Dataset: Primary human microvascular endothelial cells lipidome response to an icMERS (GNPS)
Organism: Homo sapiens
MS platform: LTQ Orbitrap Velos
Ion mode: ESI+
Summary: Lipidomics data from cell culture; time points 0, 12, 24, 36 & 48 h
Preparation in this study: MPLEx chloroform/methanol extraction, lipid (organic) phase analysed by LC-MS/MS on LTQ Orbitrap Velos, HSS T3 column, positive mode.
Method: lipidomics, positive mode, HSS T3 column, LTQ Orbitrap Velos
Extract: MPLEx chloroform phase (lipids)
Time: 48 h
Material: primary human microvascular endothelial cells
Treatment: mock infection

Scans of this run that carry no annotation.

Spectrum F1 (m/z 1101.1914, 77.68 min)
{"x": [1083.5059, 1084.3434],
 "ab": [73, 1000]}

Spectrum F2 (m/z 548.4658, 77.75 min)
{"x": [112.9298, 143.1414, 226.7835, 237.2151, 258.1359, 284.1693, 376.1923, 453.7981, 477.9554, 490.3341, 500.1088, 518.3431, 530.5353, 540.8441],
 "ab": [162, 149, 177, 195, 187, 168, 182, 174, 175, 1000, 203, 162, 207, 180]}

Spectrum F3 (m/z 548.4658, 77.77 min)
{"x": [141.0179, 179.1893, 211.0598, 215.0511, 224.1714, 264.3108, 295.0235, 313.2679, 362.2386, 436.6959, 443.2410, 461.5238, 462.4253, 464.5108, 472.0122, 475.5284, 490.3907, 491.4502, 504.5522, 513.3214, 530.7266, 531.6190],
 "ab": [56, 173, 85, 81, 55, 143, 64, 165, 110, 61, 69, 70, 81, 133, 82, 94, 1000, 256, 57, 110, 646, 451]}

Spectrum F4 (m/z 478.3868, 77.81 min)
{"x": [103.1226, 168.0279, 169.2059, 214.1772, 225.1360, 226.1289, 279.2992, 398.2676, 405.4830, 407.1996, 419.2142, 420.3275, 421.3207, 433.4242, 434.3107, 437.1367, 442.3854, 446.4137, 460.3044, 461.2476, 462.6645, 469.5011],
 "ab": [111, 188, 75, 74, 103, 135, 103, 106, 101, 61, 101, 98, 224, 149, 122, 87, 93, 120, 1000, 510, 106, 97]}

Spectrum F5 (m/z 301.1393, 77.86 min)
{"x": [111.8959, 152.0102, 240.2325, 282.3141, 283.3189, 301.1400],
 "ab": [95, 99, 764, 804, 199, 1000]}

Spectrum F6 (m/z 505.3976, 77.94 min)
{"x": [181.2358, 225.1737, 273.7248, 295.3223, 320.6951, 351.4145, 373.8099, 393.4523, 406.3507, 411.4077, 415.1556, 423.9799, 445.2933, 447.2719, 461.3700, 468.9034, 470.4439, 477.4503, 487.5056, 488.3952, 489.3081, 497.0876],
 "ab": [62, 82, 65, 80, 198, 156, 49, 235, 83, 148, 105, 127, 95, 73, 63, 79, 132, 78, 1000, 139, 132, 152]}

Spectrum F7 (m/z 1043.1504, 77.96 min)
{"x": [295.3354, 633.5436, 672.7597, 674.7110, 687.7599, 715.8046, 786.9163, 789.7147, 831.2744, 907.9395, 929.8026, 944.6522, 986.0981, 987.1188, 1004.1696, 1005.3256, 1007.3253, 1008.2123, 1024.3534, 1025.5566, 1026.2622, 1043.1365],
 "ab": [28, 25, 30, 38, 24, 58, 50, 24, 36, 42, 34, 23, 25, 34, 60, 30, 29, 113, 40, 498, 568, 1000]}

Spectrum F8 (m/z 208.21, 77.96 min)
{"x": [100.1114, 182.1905],
 "ab": [1000, 639]}

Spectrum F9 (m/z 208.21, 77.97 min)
{"x": [139.1561, 149.0497, 152.1997, 153.1243, 167.0862, 168.0518, 173.1006, 191.2206, 192.1815, 193.0400],
 "ab": [476, 516, 319, 103, 1000, 864, 354, 956, 129, 192]}

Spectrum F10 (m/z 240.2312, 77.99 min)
{"x": [71.0315, 136.1617, 139.0792, 140.1202, 155.1975, 164.1432, 165.0721, 168.2097, 181.1142, 182.0349, 183.0256, 184.2302, 194.1997, 195.0785, 198.2066, 208.1801, 222.2273, 240.2303],
 "ab": [24, 29, 27, 18, 35, 70, 29, 53, 259, 136, 28, 11, 213, 34, 28, 20, 153, 1000]}

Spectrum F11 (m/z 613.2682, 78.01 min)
{"x": [340.1549, 355.3145, 356.2173, 357.1404, 358.0940, 496.5870, 594.5916, 595.5641, 596.2631],
 "ab": [221, 44, 51, 133, 59, 44, 93, 210, 1000]}

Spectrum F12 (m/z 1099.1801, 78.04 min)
{"x": [1081.4248, 1082.3135],
 "ab": [61, 1000]}

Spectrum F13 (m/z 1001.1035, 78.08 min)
{"x": [480.7795, 573.4218, 633.6832, 676.6087, 759.9315, 954.8864, 966.0944, 968.2672, 971.1408, 983.1277, 984.1964],
 "ab": [41, 40, 41, 60, 42, 71, 106, 42, 79, 719, 1000]}

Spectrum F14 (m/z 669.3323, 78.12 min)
{"x": [277.2899, 295.2618, 311.3802, 340.0023, 552.6490, 611.3657, 649.9349, 651.1896, 652.2578],
 "ab": [92, 708, 47, 273, 335, 60, 43, 179, 1000]}

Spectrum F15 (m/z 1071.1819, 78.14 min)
{"x": [211.2522, 1036.3013, 1041.3972, 1052.9678, 1054.1461],
 "ab": [66, 41, 44, 327, 1000]}

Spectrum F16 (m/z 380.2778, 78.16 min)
{"x": [149.1037, 155.8737, 163.1162, 204.1881, 232.0880, 268.1991, 281.3116, 286.3196, 302.2857, 311.3444, 320.3116, 321.1987, 322.2754, 336.0285, 338.3933, 344.2903, 345.2660, 362.3824, 363.2658, 363.8801],
 "ab": [40, 41, 64, 52, 56, 83, 52, 60, 58, 87, 162, 76, 66, 63, 331, 92, 79, 1000, 467, 57]}

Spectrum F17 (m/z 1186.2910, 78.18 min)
{"x": [315.1646, 353.3543, 568.8545, 580.5728, 865.7822, 952.2369, 1064.3783, 1086.2513, 1089.3035, 1090.4629, 1130.1057, 1132.2889, 1138.4861, 1141.3026, 1151.6520, 1152.4285, 1169.3629, 1170.3544, 1172.4778, 1179.0580],
 "ab": [50, 60, 52, 45, 41, 49, 49, 55, 41, 101, 65, 293, 46, 43, 158, 85, 1000, 376, 43, 52]}

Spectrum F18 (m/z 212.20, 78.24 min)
{"x": [123.1399, 125.9982, 127.1104, 136.1776, 138.1201, 141.1035, 151.0815, 152.1660, 155.1886, 168.2144, 169.2048, 171.0378, 178.2212, 179.1697, 180.2307, 184.1852, 189.0670, 192.1264, 194.2192, 195.1670, 196.9080],
 "ab": [258, 143, 77, 143, 178, 1000, 106, 957, 259, 150, 461, 207, 359, 335, 159, 135, 70, 47, 653, 685, 43]}

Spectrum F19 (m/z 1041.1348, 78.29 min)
{"x": [491.6530, 519.8568, 729.9151, 758.1378, 771.7474, 817.0690, 831.0818, 887.3304, 943.3641, 983.2930, 984.4936, 995.2631, 1005.3082, 1006.2424, 1007.5372, 1010.3101, 1011.4339, 1023.2891, 1024.3773, 1025.0299],
 "ab": [42, 41, 56, 45, 54, 41, 41, 44, 61, 128, 78, 42, 346, 318, 65, 74, 93, 660, 1000, 43]}

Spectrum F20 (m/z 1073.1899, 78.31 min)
{"x": [267.2778, 339.3695, 356.3347, 407.3826, 511.7653, 624.9407, 690.7742, 937.5955, 939.9815, 976.0913, 1010.1923, 1015.0741, 1028.3861, 1033.4315, 1038.3253, 1041.0870, 1044.1572, 1047.2487, 1053.6855, 1054.9243, 1056.0902, 1056.8497],
 "ab": [48, 42, 148, 60, 46, 43, 46, 63, 60, 62, 83, 80, 49, 100, 100, 41, 50, 45, 46, 503, 1000, 48]}

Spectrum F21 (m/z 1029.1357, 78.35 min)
{"x": [992.5087, 997.1575, 1010.8308, 1012.0941, 1020.8640],
 "ab": [48, 53, 171, 1000, 96]}

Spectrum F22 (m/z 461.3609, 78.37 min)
{"x": [85.0788, 99.0734, 113.0876, 141.1777, 149.0507, 155.1378, 289.0958, 303.2853, 307.3006, 321.2563, 443.4649],
 "ab": [294, 428, 95, 783, 94, 604, 1000, 675, 263, 228, 76]}

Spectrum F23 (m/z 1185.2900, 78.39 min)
{"x": [370.3429, 534.7883, 550.3376, 593.7540, 596.6012, 638.6799, 663.6189, 674.8406, 826.8627, 852.2192, 909.3216, 1035.9474, 1053.0366, 1109.4342, 1123.6608, 1129.3087, 1149.3276, 1150.5354, 1167.5947, 1168.4854, 1169.8718, 1181.4431],
 "ab": [118, 135, 183, 104, 93, 200, 144, 106, 154, 95, 109, 121, 166, 353, 142, 139, 161, 268, 882, 1000, 280, 142]}

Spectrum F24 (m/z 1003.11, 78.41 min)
{"x": [294.3460, 338.7849, 517.4065, 590.9547, 627.6122, 679.3484, 716.8951, 734.3165, 749.8327, 823.2473, 843.8936, 871.9708, 879.0570, 915.1779, 922.1375, 962.1413, 967.3209, 968.1756, 981.5043, 985.2231, 986.2183, 987.1033],
 "ab": [68, 95, 129, 66, 119, 80, 65, 107, 116, 77, 65, 66, 167, 102, 82, 130, 168, 182, 115, 875, 1000, 101]}

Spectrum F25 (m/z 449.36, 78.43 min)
{"x": [141.1755, 143.1761, 289.1999, 290.2319, 291.2909, 308.2290, 309.2917, 391.3814, 413.6952, 431.4425, 432.2945, 433.1689, 449.3632],
 "ab": [698, 228, 456, 812, 1000, 244, 407, 44, 87, 186, 63, 61, 318]}

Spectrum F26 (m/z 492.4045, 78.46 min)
{"x": [179.9495, 201.1733, 226.1291, 247.0037, 284.3315, 285.1060, 308.3134, 366.9790, 379.4671, 395.7069, 406.2621, 433.3361, 434.3324, 436.1975, 447.5130, 450.7649, 456.2915, 465.7765, 474.4330, 475.4245, 476.2933, 484.0340],
 "ab": [58, 136, 67, 58, 165, 70, 85, 128, 67, 88, 72, 140, 661, 213, 1000, 59, 163, 121, 703, 475, 158, 301]}

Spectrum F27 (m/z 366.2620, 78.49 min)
{"x": [177.1422, 193.1890, 212.1588, 239.7795, 248.2239, 250.2806, 254.2690, 268.3233, 270.1603, 280.2122, 306.2408, 309.0870, 320.1853, 339.4168, 340.1768, 349.4172],
 "ab": [43, 51, 57, 45, 64, 55, 127, 50, 40, 48, 95, 1000, 40, 58, 423, 351]}

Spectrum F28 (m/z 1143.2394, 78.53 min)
{"x": [1107.2847, 1108.3361, 1125.4241, 1126.3820],
 "ab": [50, 61, 97, 1000]}

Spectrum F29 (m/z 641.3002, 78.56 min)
{"x": [267.3106, 339.9826, 524.7047, 605.4854, 622.6643, 623.5391, 624.2909],
 "ab": [609, 242, 117, 50, 76, 241, 1000]}

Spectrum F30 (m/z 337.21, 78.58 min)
{"x": [105.1274, 149.1920, 181.1786, 199.1297, 208.2491, 209.2017, 221.0533, 259.2609, 263.2659, 279.0533, 283.3390, 301.3647, 319.3880],
 "ab": [51, 130, 44, 67, 54, 91, 40, 77, 66, 116, 104, 121, 1000]}

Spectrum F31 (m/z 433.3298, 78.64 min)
{"x": [127.0956, 141.1192, 149.0831, 275.2216, 289.1205, 293.2093, 307.3066, 320.9686, 322.9897, 376.3399, 415.4839, 416.3960],
 "ab": [773, 789, 192, 900, 1000, 301, 266, 95, 81, 41, 71, 80]}

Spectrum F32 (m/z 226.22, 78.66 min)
{"x": [71.9728, 86.1172, 123.1591, 124.0257, 138.1605, 150.1572, 152.1330, 167.2026, 180.2240, 185.2195, 186.0186, 193.2220, 208.2348, 209.1354],
 "ab": [281, 320, 52, 57, 134, 78, 131, 116, 670, 81, 70, 119, 1000, 311]}

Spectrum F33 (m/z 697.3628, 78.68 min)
{"x": [139.0985, 305.3543, 311.3806, 323.3460, 340.0651, 513.5023, 529.8198, 552.6520, 566.8802, 580.8055, 671.5964, 678.6002, 679.7988, 680.4260],
 "ab": [49, 244, 102, 992, 359, 41, 40, 93, 120, 552, 45, 133, 477, 1000]}

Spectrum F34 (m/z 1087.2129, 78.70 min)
{"x": [227.0609, 322.8757, 484.3331, 540.9962, 557.9388, 726.6903, 743.5162, 744.5120, 747.0500, 819.3514, 868.1296, 972.8964, 976.0361, 990.1752, 1023.0665, 1027.9204, 1029.3502, 1034.2799, 1048.3647, 1051.5728, 1069.1567, 1070.2507],
 "ab": [81, 67, 94, 76, 68, 75, 107, 82, 133, 79, 64, 79, 64, 97, 86, 143, 114, 86, 65, 161, 477, 1000]}

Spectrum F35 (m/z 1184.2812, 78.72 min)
{"x": [367.3445, 510.5084, 525.5594, 562.6503, 631.0421, 721.7339, 831.1188, 836.7364, 878.0555, 1018.4697, 1110.3287, 1128.3384, 1130.5442, 1134.2947, 1138.4293, 1140.3184, 1148.5437, 1149.1598, 1163.6421, 1166.5229, 1167.4811, 1169.8248],
 "ab": [60, 65, 60, 81, 72, 103, 68, 67, 72, 62, 97, 83, 75, 82, 103, 137, 100, 80, 84, 235, 1000, 89]}

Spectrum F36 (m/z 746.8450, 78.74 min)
{"x": [746.4391, 746.4988, 746.5598, 746.6044, 746.8458, 747.1112, 747.1737],
 "ab": [5, 6, 6, 6, 1000, 5, 5]}

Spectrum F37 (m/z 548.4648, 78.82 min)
{"x": [173.1521, 209.8255, 262.1971, 306.3111, 320.3487, 385.3756, 418.1827, 437.1685, 471.4891, 488.3711, 490.3594, 491.2461, 492.4265, 503.3095, 504.3092, 505.3774, 515.2198, 520.9008, 522.5063, 530.6271, 531.5795, 532.5109],
 "ab": [97, 233, 77, 92, 77, 76, 94, 81, 98, 171, 768, 89, 97, 176, 82, 105, 81, 90, 109, 1000, 708, 102]}

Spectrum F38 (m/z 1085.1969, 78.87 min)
{"x": [301.0042, 365.2047, 762.0187, 831.4397, 832.8680, 856.8696, 984.4037, 987.1707, 989.6140, 1025.3846, 1027.3845, 1030.3202, 1038.2938, 1049.3539, 1050.2947, 1051.4816, 1067.4225, 1068.4570],
 "ab": [45, 50, 63, 75, 46, 78, 50, 64, 42, 71, 53, 59, 44, 81, 236, 56, 688, 1000]}

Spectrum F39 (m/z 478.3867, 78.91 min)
{"x": [204.0870, 268.2480, 280.1065, 286.9540, 324.1358, 359.2780, 364.1349, 402.3332, 413.4233, 417.4307, 419.4633, 420.2679, 421.2503, 422.0952, 423.4216, 433.6513, 436.4215, 438.2977, 443.0700, 460.3999, 461.4040],
 "ab": [60, 85, 43, 65, 47, 43, 51, 50, 47, 43, 141, 184, 131, 83, 111, 159, 59, 45, 118, 1000, 584]}

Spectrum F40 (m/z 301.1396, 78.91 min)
{"x": [240.2314, 245.0778, 282.3150, 301.1399],
 "ab": [28, 12, 12, 1000]}

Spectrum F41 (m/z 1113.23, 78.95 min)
{"x": [246.1678, 253.2924, 792.5204, 835.9395, 862.0881, 1053.5580, 1055.3286, 1078.3687, 1093.9044, 1095.3275, 1096.3823],
 "ab": [64, 55, 40, 53, 43, 65, 41, 61, 44, 221, 1000]}

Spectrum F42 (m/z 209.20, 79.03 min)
{"x": [149.0202, 167.0481, 182.2165, 190.1090, 191.0403],
 "ab": [1000, 548, 93, 46, 728]}

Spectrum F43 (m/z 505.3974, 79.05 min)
{"x": [193.1818, 217.2368, 235.1791, 267.1661, 281.1634, 283.2832, 305.2678, 367.3044, 375.4217, 380.3561, 420.4514, 421.6811, 422.3438, 445.2798, 447.4267, 457.4548, 474.4569, 478.3744, 487.4472, 488.5186, 489.6914, 495.8321],
 "ab": [163, 123, 114, 250, 220, 111, 158, 181, 219, 90, 97, 116, 90, 228, 196, 130, 154, 171, 1000, 376, 130, 101]}

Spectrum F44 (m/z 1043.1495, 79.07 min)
{"x": [281.2630, 549.6085, 562.5992, 787.0405, 859.5140, 964.1609, 964.8643, 982.7971, 997.3381, 1007.1988, 1008.2382, 1009.0919, 1014.2899, 1025.3522, 1026.3140],
 "ab": [42, 89, 54, 67, 55, 50, 46, 40, 56, 61, 58, 80, 44, 534, 1000]}

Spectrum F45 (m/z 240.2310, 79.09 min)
{"x": [54.9850, 113.1227, 136.1814, 142.1278, 152.1035, 155.1805, 165.1947, 181.1141, 182.0497, 194.2058, 198.1331, 199.0857, 207.2532, 222.2258, 223.1931],
 "ab": [89, 58, 207, 48, 193, 93, 50, 460, 901, 1000, 118, 47, 206, 951, 634]}

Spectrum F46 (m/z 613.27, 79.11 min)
{"x": [239.2647, 264.3212, 340.0588, 357.1337, 358.0868, 594.6786, 596.1503],
 "ab": [195, 63, 141, 60, 63, 146, 1000]}

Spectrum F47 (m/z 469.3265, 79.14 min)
{"x": [329.2490, 330.2715, 451.3849, 452.3156],
 "ab": [1000, 255, 468, 553]}

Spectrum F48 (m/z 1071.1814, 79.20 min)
{"x": [351.3691, 599.8481, 697.7031, 715.6798, 726.1482, 729.0255, 870.5807, 917.0922, 1010.7422, 1031.2195, 1034.3049, 1035.3770, 1051.8774, 1053.1039, 1054.0760, 1054.7546],
 "ab": [44, 43, 61, 44, 68, 58, 56, 71, 49, 45, 49, 55, 56, 406, 1000, 71]}

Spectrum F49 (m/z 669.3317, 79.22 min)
{"x": [277.2700, 295.3531, 340.0067, 538.6769, 552.5645, 651.1785, 652.2311],
 "ab": [51, 738, 297, 73, 339, 151, 1000]}

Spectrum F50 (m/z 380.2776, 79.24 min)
{"x": [95.1232, 102.1246, 127.1700, 151.1623, 165.1649, 217.0979, 234.2439, 241.2766, 252.1516, 253.2514, 266.2953, 290.1925, 296.1750, 307.2729, 310.3717, 320.2252, 321.2998, 322.1796, 324.3029, 345.1443, 362.3333, 363.1956],
 "ab": [256, 124, 48, 85, 99, 82, 53, 85, 105, 61, 98, 120, 111, 70, 134, 369, 352, 118, 132, 81, 1000, 171]}

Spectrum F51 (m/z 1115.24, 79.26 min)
{"x": [376.9525, 534.4636, 574.6580, 632.7790, 760.1262, 792.9398, 928.2202, 930.1620, 941.9022, 951.2079, 1052.3834, 1055.2434, 1066.4110, 1067.2823, 1075.3073, 1079.8071, 1080.4735, 1088.0720, 1096.4456, 1097.3618, 1098.3534, 1106.3181],
 "ab": [49, 54, 67, 49, 43, 50, 103, 61, 61, 43, 139, 101, 74, 98, 56, 51, 62, 45, 74, 329, 1000, 80]}

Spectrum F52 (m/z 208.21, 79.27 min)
{"x": [100.1117, 139.1225, 182.1903],
 "ab": [1000, 340, 533]}

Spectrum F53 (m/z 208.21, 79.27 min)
{"x": [110.1313, 139.1776, 149.0640, 163.2144, 167.0907, 190.2417, 191.1514],
 "ab": [83, 540, 609, 242, 1000, 589, 753]}

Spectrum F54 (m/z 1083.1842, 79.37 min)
{"x": [399.3546, 410.2172, 574.6799, 590.0438, 611.7544, 677.0121, 731.1200, 758.0161, 799.4241, 827.9887, 831.4891, 869.9078, 892.9324, 899.0923, 966.0889, 996.1290, 1027.1852, 1047.3228, 1048.2916, 1054.2651, 1065.2303, 1066.1962],
 "ab": [76, 65, 60, 76, 62, 86, 68, 99, 63, 68, 132, 64, 78, 105, 107, 61, 98, 60, 342, 100, 618, 1000]}

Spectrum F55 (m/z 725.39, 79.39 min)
{"x": [340.0202, 351.3799, 361.3640, 362.3281, 364.3545, 365.3486, 580.8074, 594.7639, 608.0950, 608.7583, 627.5011, 666.6925, 706.9203, 707.6824, 708.4557, 717.0061],
 "ab": [162, 641, 52, 72, 246, 215, 51, 60, 46, 1000, 47, 167, 60, 251, 344, 73]}

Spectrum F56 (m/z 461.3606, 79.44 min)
{"x": [99.1276, 141.1445, 149.1116, 155.1530, 289.1390, 303.2076, 307.1353, 321.2485],
 "ab": [435, 688, 95, 511, 1000, 757, 353, 288]}

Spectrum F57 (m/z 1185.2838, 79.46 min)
{"x": [1133.3527, 1168.3232, 1169.3521],
 "ab": [40, 92, 1000]}

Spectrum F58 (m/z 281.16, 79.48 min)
{"x": [92.8761, 96.0092, 149.0231, 150.0264, 151.0279, 237.1994, 267.2109, 281.1579],
 "ab": [131, 130, 686, 987, 1000, 165, 159, 290]}

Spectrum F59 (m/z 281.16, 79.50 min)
{"x": [149.0703, 150.1000, 151.1281, 205.0713, 206.1320, 207.0753, 263.2962, 264.2764],
 "ab": [52, 108, 135, 250, 458, 1000, 181, 89]}

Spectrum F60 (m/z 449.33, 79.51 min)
{"x": [85.1195, 86.0930, 100.1376, 141.1075, 142.1442, 150.0393, 211.2191, 289.2039, 290.2822, 291.1997, 308.3038, 309.3006, 371.3838, 390.3944, 391.2303, 393.2163, 431.4408, 432.3205, 433.1464],
 "ab": [406, 195, 291, 1000, 596, 91, 44, 469, 958, 760, 136, 390, 42, 62, 52, 68, 275, 85, 57]}

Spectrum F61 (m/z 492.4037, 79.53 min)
{"x": [123.0931, 210.1680, 260.0973, 265.2795, 293.3404, 320.1852, 324.3533, 369.3378, 380.4501, 391.4256, 410.3702, 430.4998, 432.2410, 433.3565, 434.3905, 436.4698, 447.4220, 450.4200, 457.5494, 474.4886, 475.5175, 484.1105],
 "ab": [201, 113, 106, 108, 117, 161, 98, 73, 133, 186, 130, 142, 332, 211, 510, 237, 1000, 203, 136, 760, 934, 395]}

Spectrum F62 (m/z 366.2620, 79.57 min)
{"x": [125.1228, 184.2236, 235.2602, 265.2776, 272.9639, 276.8841, 279.0918, 289.3429, 302.3658, 303.0116, 306.9221, 309.0710, 311.2360, 321.3569, 322.3422, 323.3510, 323.9582, 324.7585, 331.4120, 337.2853, 340.2212, 348.3503],
 "ab": [58, 138, 95, 66, 201, 69, 345, 198, 51, 52, 181, 1000, 64, 53, 160, 104, 66, 129, 177, 57, 322, 610]}

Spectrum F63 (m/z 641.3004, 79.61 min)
{"x": [249.2921, 267.3176, 284.2521, 340.0458, 467.3842, 524.5997, 623.1401, 624.2189],
 "ab": [61, 652, 51, 223, 43, 52, 170, 1000]}
